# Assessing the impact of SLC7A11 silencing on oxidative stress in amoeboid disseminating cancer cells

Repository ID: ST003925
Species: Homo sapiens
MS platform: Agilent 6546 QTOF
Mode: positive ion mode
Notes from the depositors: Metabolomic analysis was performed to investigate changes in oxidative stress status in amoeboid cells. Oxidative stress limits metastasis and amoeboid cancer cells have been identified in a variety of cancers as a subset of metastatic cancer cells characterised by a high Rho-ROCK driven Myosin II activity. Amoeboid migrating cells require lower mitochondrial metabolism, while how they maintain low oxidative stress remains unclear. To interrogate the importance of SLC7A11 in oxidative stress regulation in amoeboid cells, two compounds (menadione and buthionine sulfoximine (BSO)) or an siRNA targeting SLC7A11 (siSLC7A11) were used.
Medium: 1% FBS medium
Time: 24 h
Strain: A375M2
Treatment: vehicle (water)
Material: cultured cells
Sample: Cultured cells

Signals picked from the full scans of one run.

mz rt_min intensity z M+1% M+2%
169.065 8.94 1.3e4 - - -
152.037 8.94 1.1e4 - - -
178.056 8.94 7.5e3 - - -
516.078 8.94 7.1e3 1 35 -
416.088 8.94 6.2e3 - - -
598.051 8.94 6.0e3 - - -
140.070 8.96 2.9e4 1 11 -
569.933 8.96 1.9e4 - - -
198.060 8.96 1.4e4 1 23 -
127.065 8.96 1.4e4 - - -
150.039 8.96 1.3e4 - - -
258.005 8.96 1.3e4 - - -
166.016 8.96 1.3e4 - - -
226.065 8.96 1.2e4 - - -
588.823 8.96 9.2e3 - - -
373.993 8.96 8.5e3 - - -
136.006 8.96 8.1e3 - - -
114.033 8.96 7.5e3 - - -
394.851 8.96 6.8e3 - - -
276.521 8.96 6.3e3 - - -
353.100 8.96 6.0e3 - - -
227.057 8.97 2.9e4 - - -
243.036 8.97 2.9e4 - - -
242.916 8.97 2.6e4 - - -
377.995 8.97 2.3e4 - - -
360.164 8.97 1.5e4 1 18 -
428.152 8.97 1.4e4 - - -
551.045 8.97 1.2e4 1 25 -
453.989 8.97 1.1e4 - - -
613.015 8.97 1.0e4 1 46 -
399.989 8.97 9.8e3 - - -
264.898 8.97 8.2e3 - - -
394.975 8.97 8.1e3 - - -
409.942 8.97 7.4e3 - - -
459.962 8.97 6.7e3 - - -
138.022 8.97 6.4e3 - - -
110.975 8.97 5.5e3 - - -
398.873 8.99 1.1e4 - - -
404.007 8.99 8.1e3 - - -
643.376 8.99 7.7e3 1 44 -
455.941 8.99 7.2e3 - - -
425.989 8.99 6.7e3 - - -
252.864 9.01 9.5e3 - - -
261.143 9.01 9.0e3 - - -
865.278 9.01 6.0e3 3 144 -
216.122 9.02 2.5e4 1 12 -
159.064 9.02 7.8e3 - - -
865.270 9.02 7.6e3 3 114 -
741.806 9.02 7.2e3 - - -
176.090 9.02 6.8e3 - - -
865.438 9.02 5.6e3 3 127 -
742.096 9.04 6.4e3 - - -
1038.126 9.04 6.2e3 - - -
389.176 9.06 1.2e4 - - -
176.979 9.06 5.5e3 - - -
281.079 9.07 1.5e4 - - -
402.209 9.07 8.9e3 - - -
495.149 9.07 8.2e3 1 26 -
441.064 9.07 7.4e3 - - -
654.985 9.07 7.4e3 - - -
633.005 9.07 7.0e3 - - -
438.152 9.07 6.8e3 - - -
501.005 9.07 6.6e3 - - -
169.132 9.09 2.7e4 - - -
457.042 9.09 2.5e4 - - -
215.137 9.09 2.3e4 - - -
155.117 9.09 2.2e4 - - -
143.081 9.09 1.9e4 - - -
479.023 9.09 1.4e4 - - -
443.054 9.09 1.3e4 - - -
629.397 9.09 1.3e4 1 38 -
124.075 9.09 1.0e4 - - -
231.119 9.09 1.0e4 - - -
409.202 9.09 8.3e3 - - -
144.101 9.09 8.1e3 - - -
521.304 9.09 7.8e3 - - -
685.386 9.09 7.4e3 - - -
141.065 9.09 7.4e3 - - -
158.095 9.09 6.9e3 - - -
308.193 9.09 6.7e3 - - -
474.170 9.09 6.1e3 - - -
311.107 9.09 5.9e3 - - -
335.088 9.09 5.7e3 - - -
357.071 9.11 1.9e4 - - -
882.563 9.12 3.5e4 1 56 19
441.786 9.12 2.6e4 1 20 -
171.112 9.12 1.1e4 - - -
344.204 9.12 7.5e3 - - -
118.927 9.12 5.8e3 - - -
365.155 9.14 2.7e4 1 19 -
198.939 9.14 2.1e4 - - -
344.226 9.14 1.7e4 1 29 -
200.928 9.14 1.2e4 - - -
185.091 9.14 8.0e3 - - -
128.070 9.14 7.5e3 - - -
510.248 9.14 5.7e3 - - -
473.168 9.16 3.2e4 - - -
180.929 9.16 1.7e4 1 20 -
298.869 9.16 1.3e4 - - -
223.141 9.16 1.0e4 - - -
